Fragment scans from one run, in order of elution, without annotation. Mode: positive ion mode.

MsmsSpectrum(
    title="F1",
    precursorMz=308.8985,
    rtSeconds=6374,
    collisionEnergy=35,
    mz=[243.1475, 249.2243, 252.1468, 262.9591, 265.0425, 268.8626, 277.1462, 290.8379, 293.0934],
    rel=[61, 86, 48, 32, 497, 51, 35, 999, 43]
)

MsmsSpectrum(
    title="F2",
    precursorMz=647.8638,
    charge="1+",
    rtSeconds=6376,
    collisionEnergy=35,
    mz=[453.9238, 570.1405, 607.1472, 620.5468, 630.1768, 640.3870],
    rel=[999, 49, 74, 53, 41, 69]
)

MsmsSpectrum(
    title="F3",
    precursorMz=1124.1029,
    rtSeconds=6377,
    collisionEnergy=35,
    mz=[556.2365, 585.3052, 612.1792, 890.7977, 923.3395, 1022.9092, 1078.1162],
    rel=[117, 132, 829, 117, 449, 999, 861]
)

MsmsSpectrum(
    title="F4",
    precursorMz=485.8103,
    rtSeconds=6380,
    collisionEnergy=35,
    mz=[402.9266, 409.2915, 426.6796, 443.9980, 471.2779, 476.1762],
    rel=[90, 585, 340, 179, 253, 999]
)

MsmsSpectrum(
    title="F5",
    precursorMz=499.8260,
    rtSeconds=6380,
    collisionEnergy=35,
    mz=[235.0950, 237.2164, 294.8702, 304.9443, 306.0800, 330.8943, 408.8573, 412.1824, 419.8239, 420.7620, 428.1645, 438.2339, 440.0432, 440.8245, 441.7939, 453.6817, 456.8427, 457.9475, 463.8027, 468.0836, 470.2540, 475.4308, 479.3152, 482.3070, 484.1667, 486.2786, 488.5675, 491.4320],
    rel=[41, 51, 175, 61, 116, 373, 206, 423, 386, 400, 183, 410, 144, 89, 71, 304, 112, 610, 150, 42, 66, 254, 396, 427, 84, 999, 552, 455]
)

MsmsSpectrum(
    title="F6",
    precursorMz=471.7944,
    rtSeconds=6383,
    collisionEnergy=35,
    mz=[233.0510, 277.0061, 318.1764, 356.1836, 383.2209, 394.9973, 398.0210, 399.0629, 410.1571, 412.9250, 425.9811, 428.0644, 430.9308, 431.8012, 435.3154, 437.1087, 441.9826, 445.3078, 454.1723, 454.9424, 459.2144, 461.0121, 462.3681],
    rel=[329, 164, 946, 139, 323, 311, 275, 62, 302, 597, 563, 395, 294, 384, 544, 467, 240, 728, 795, 207, 501, 287, 999]
)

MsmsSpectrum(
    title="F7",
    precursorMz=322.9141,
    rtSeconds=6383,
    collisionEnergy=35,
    mz=[158.0645, 241.0021, 243.2510, 277.0522, 290.9454, 300.0755, 304.9231, 306.1647, 308.8525, 315.0842],
    rel=[71, 76, 166, 114, 68, 103, 999, 65, 39, 231]
)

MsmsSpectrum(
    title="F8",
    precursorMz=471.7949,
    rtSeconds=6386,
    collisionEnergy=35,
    mz=[219.7617, 232.9117, 250.7266, 337.2169, 381.1461, 382.1242, 388.0287, 398.7221, 413.0828, 426.7862, 428.3957, 430.0859, 430.8150, 436.0685, 442.8464, 449.3609, 450.9597, 454.0772, 456.2047, 463.1765],
    rel=[37, 187, 103, 133, 274, 92, 297, 193, 103, 426, 484, 588, 45, 137, 139, 123, 445, 170, 115, 999]
)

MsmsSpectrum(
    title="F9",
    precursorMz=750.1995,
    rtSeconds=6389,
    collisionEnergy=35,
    mz=[474.7042, 630.3243, 647.0097, 661.6690, 662.7651, 670.5035, 689.6313, 703.7794, 708.7364, 722.2540, 724.9688, 732.0551],
    rel=[176, 605, 455, 770, 999, 208, 361, 288, 942, 127, 439, 120]
)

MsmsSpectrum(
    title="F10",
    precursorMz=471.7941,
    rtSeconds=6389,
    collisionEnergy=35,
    mz=[232.8314, 277.1254, 294.6963, 365.8112, 367.9973, 373.4521, 395.0304, 397.8078, 409.0364, 412.2136, 419.6825, 427.0329, 427.9853, 428.7396, 435.4106, 441.4639, 448.9039, 450.8501, 453.4489, 454.0657, 456.9487, 457.9544, 463.3073],
    rel=[240, 59, 69, 32, 34, 294, 603, 41, 222, 44, 339, 734, 267, 188, 236, 116, 511, 146, 185, 999, 111, 324, 35]
)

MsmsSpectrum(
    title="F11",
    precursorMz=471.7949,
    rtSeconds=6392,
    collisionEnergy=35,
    mz=[232.8658, 277.2049, 309.1699, 335.8366, 382.0322, 383.2505, 389.7782, 392.0744, 396.4291, 397.8878, 410.9663, 413.9583, 423.9684, 425.7355, 427.3028, 428.0515, 449.0119, 450.3433, 453.5328, 456.8479, 457.9790, 459.5632, 462.9070],
    rel=[118, 126, 533, 34, 70, 57, 116, 366, 227, 50, 210, 155, 629, 485, 579, 150, 417, 999, 764, 219, 248, 609, 404]
)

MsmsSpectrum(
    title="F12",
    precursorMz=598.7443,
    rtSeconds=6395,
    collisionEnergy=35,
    mz=[397.3983, 508.8887],
    rel=[885, 999]
)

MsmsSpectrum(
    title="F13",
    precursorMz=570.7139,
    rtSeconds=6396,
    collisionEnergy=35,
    mz=[534.7430],
    rel=[999]
)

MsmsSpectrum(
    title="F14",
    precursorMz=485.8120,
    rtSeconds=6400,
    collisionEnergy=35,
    mz=[286.0472, 291.8477, 334.6988, 347.4200, 375.0533, 381.6775, 393.3624, 398.1402, 407.8759, 412.8769, 426.7965, 441.3253, 445.1845, 467.8750],
    rel=[305, 174, 281, 737, 308, 347, 454, 299, 142, 184, 134, 397, 999, 535]
)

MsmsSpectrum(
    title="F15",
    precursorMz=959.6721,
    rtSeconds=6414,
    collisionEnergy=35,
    mz=[867.6514],
    rel=[999]
)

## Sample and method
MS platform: LTQ-FT (Thermo Fisher Scientific)
Sample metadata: blank or medium control
Study: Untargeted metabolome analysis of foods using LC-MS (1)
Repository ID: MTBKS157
